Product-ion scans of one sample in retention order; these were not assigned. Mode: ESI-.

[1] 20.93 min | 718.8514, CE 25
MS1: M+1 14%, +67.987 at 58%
idx | mass/charge | rel. int. %
--- | --- | ---
1 | 77.9273 | 6
2 | 98.9328 | 6
3 | 112.9842 | 14
4 | 117.9807 | 6
5 | 135.9538 | 5
6 | 174.9538 | 61
7 | 226.9641 | 14
8 | 242.9418 | 100
9 | 294.9532 | 8
10 | 310.8582 | 10
11 | 310.9287 | 46
12 | 326.1225 | 7
13 | 362.9293 | 7
14 | 378.8600 | 8
15 | 378.9159 | 19
16 | 446.8387 | 19

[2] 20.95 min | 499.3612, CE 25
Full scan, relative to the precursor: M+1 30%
idx | mass/charge | rel. int. %
--- | --- | ---
1 | 125.0952 | 92
2 | 143.8191 | 7
3 | 158.9763 | 34
4 | 168.0112 | 8
5 | 173.0796 | 8
6 | 174.9532 | 12
7 | 181.9637 | 6
8 | 187.0958 | 48
9 | 200.2031 | 6
10 | 226.9634 | 29
11 | 243.1228 | 39
12 | 255.2312 | 100
13 | 261.1328 | 52
14 | 270.0962 | 6
15 | 294.8889 | 39
16 | 294.9501 | 8
17 | 304.9115 | 9
18 | 499.3612 | 45

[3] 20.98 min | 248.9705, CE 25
idx | mass/charge | rel. int. %
--- | --- | ---
1 | 112.9838 | 100
2 | 136.9081 | 3
3 | 180.9104 | 23
4 | 248.9713 | 56

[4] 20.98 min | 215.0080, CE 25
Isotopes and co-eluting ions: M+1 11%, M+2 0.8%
idx | mass/charge | rel. int. %
--- | --- | ---
1 | 215.0078 | 100
2 | 215.0470 | 1
3 | 215.0571 | 1

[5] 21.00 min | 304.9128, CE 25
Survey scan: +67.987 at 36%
idx | mass/charge | rel. int. %
--- | --- | ---
1 | 130.9816 | 11
2 | 146.9369 | 6
3 | 146.9591 | 16
4 | 158.9765 | 26
5 | 174.9542 | 100
6 | 248.9168 | 4

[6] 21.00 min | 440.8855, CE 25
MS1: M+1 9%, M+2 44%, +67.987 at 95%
idx | mass/charge | rel. int. %
--- | --- | ---
1 | 146.9373 | 6
2 | 158.9767 | 38
3 | 167.1787 | 6
4 | 174.9543 | 79
5 | 304.9118 | 100
6 | 371.0681 | 6

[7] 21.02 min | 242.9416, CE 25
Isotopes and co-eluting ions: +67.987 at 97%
idx | mass/charge | rel. int. %
--- | --- | ---
1 | 146.9593 | 27
2 | 174.9542 | 100

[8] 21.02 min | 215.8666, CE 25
idx | mass/charge | rel. int. %
--- | --- | ---
1 | 144.0071 | 100

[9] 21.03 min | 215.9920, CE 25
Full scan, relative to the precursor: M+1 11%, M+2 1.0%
idx | mass/charge | rel. int. %
--- | --- | ---
1 | 144.0073 | 2
2 | 215.9917 | 100

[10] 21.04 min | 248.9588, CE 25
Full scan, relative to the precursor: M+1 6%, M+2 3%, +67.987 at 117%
idx | mass/charge | rel. int. %
--- | --- | ---
1 | 112.9838 | 100
2 | 180.9104 | 36

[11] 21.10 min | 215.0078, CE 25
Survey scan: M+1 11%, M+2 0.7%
idx | mass/charge | rel. int. %
--- | --- | ---
1 | 214.9594 | 1
2 | 214.9689 | 1
3 | 215.0078 | 100
4 | 215.0466 | 1
5 | 215.0570 | 1

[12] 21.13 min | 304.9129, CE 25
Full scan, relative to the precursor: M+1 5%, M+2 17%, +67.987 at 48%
idx | mass/charge | rel. int. %
--- | --- | ---
1 | 130.9819 | 7
2 | 146.9382 | 4
3 | 146.9592 | 17
4 | 158.9766 | 19
5 | 174.9541 | 100
6 | 248.9186 | 3
7 | 304.9114 | 5

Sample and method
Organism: Mus musculus
Instrument: Thermo Q Exactive Plus Orbitrap
Preparation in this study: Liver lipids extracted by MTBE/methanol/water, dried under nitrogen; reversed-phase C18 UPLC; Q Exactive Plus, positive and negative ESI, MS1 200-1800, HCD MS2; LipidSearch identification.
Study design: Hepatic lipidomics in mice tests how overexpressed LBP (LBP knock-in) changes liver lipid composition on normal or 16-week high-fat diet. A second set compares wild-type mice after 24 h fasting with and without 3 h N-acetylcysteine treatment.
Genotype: wild type
Time: 16 weeks
Method: negative mode, reversed phase C18
Treatment: high-fat diet
Material: liver
Title: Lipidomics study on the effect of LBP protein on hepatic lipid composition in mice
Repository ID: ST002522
